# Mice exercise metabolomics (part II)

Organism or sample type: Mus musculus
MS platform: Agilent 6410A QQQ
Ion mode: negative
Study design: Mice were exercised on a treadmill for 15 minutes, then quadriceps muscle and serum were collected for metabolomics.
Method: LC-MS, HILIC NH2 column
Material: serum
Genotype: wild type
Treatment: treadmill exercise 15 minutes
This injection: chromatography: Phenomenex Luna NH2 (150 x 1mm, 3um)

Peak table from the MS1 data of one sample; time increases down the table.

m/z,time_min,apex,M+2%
517.150,11.09,1.7e3,-
549.119,11.09,8.7e2,-
306.044,11.10,1.2e3,-
605.085,11.10,1.0e3,-
743.259,11.10,8.6e2,-
367.015,11.14,1.0e3,-
181.007,11.15,1.1e3,-
227.199,11.15,1.1e3,-
705.023,11.15,1.0e3,-
358.986,11.17,9.4e2,-
607.075,11.17,8.8e2,-
709.016,11.17,8.7e2,-
422.953,11.19,1.0e3,-
384.980,11.20,1.2e3,-
420.956,11.20,1.1e3,-
256.235,11.20,9.4e2,-
398.975,11.22,3.6e3,-
364.996,11.22,1.8e3,-
164.083,11.22,9.1e2,-
345.010,11.24,1.6e3,-
179.059,11.25,1.4e3,-
208.073,11.25,9.5e2,-
451.090,11.27,2.5e3,-
274.055,11.27,1.2e3,-
460.926,11.27,8.8e2,-
280.980,11.27,8.2e2,-
118.970,11.29,9.4e2,-
136.895,11.30,9.1e2,-
256.852,11.32,8.4e2,-
198.963,11.35,8.7e2,-
200.890,11.35,8.2e2,-
469.102,11.37,2.1e3,-
258.847,11.37,8.8e2,-
94.926,11.42,1.7e3,-
130.993,11.42,9.6e2,-
152.884,11.44,1.3e3,-
345.090,11.44,1.1e3,-
274.052,11.45,1.3e3,-
248.044,11.45,1.2e3,-
198.893,11.45,1.2e3,-
150.887,11.47,1.7e3,-
256.851,11.47,8.8e2,-
92.929,11.49,2.6e3,-
267.110,11.52,1.1e3,-
112.052,11.52,9.0e2,-
132.923,11.52,8.0e2,-
122.969,11.55,1.1e3,-
325.026,11.55,9.1e2,-
258.848,11.55,8.0e2,-
345.214,11.57,1.2e3,-
256.238,11.57,1.1e3,-
227.202,11.57,8.3e2,-
285.096,11.60,2.2e3,-
162.042,11.62,8.1e2,-
193.056,11.64,1.2e3,-
284.058,11.67,1.0e3,-
1025.292,11.67,8.3e2,58
115.079,11.70,9.7e2,-
285.098,11.74,2.0e3,-
165.040,11.75,2.2e3,-
235.182,11.75,8.9e2,-
194.906,11.80,8.6e2,-
232.998,11.82,9.3e2,-
723.497,11.85,1.4e3,-
149.047,11.87,2.8e3,-
263.056,11.87,1.0e3,-
164.836,11.87,8.5e2,-
719.467,11.89,2.6e3,-
721.478,11.90,1.0e3,-
398.131,11.90,8.7e2,-
195.051,11.92,3.3e3,-
239.117,11.92,2.4e3,-
143.108,11.92,1.8e3,-
697.487,11.92,1.7e3,-
194.910,11.92,1.1e3,-
276.053,11.92,8.0e2,-
720.474,11.94,1.2e3,-
115.077,11.94,8.4e2,-
134.896,12.00,3.1e3,-
699.494,12.00,1.0e3,-
341.025,12.00,1.0e3,-
208.073,12.00,9.2e2,-
316.066,12.02,8.7e2,-
181.001,12.02,8.0e2,-
331.104,12.04,1.2e3,-
166.021,12.05,8.8e2,-
683.479,12.05,8.2e2,-
695.468,12.10,8.8e2,-
116.966,12.12,1.6e3,-
307.069,12.12,1.2e3,-
131.081,12.12,9.8e2,-
347.095,12.12,8.0e2,-
263.054,12.14,1.1e3,-
173.107,12.20,1.4e3,-
116.969,12.20,1.0e3,-
288.069,12.20,9.3e2,-
136.893,12.22,1.2e3,-
276.053,12.22,8.4e2,-
671.466,12.24,1.9e3,-
115.076,12.24,1.1e3,-
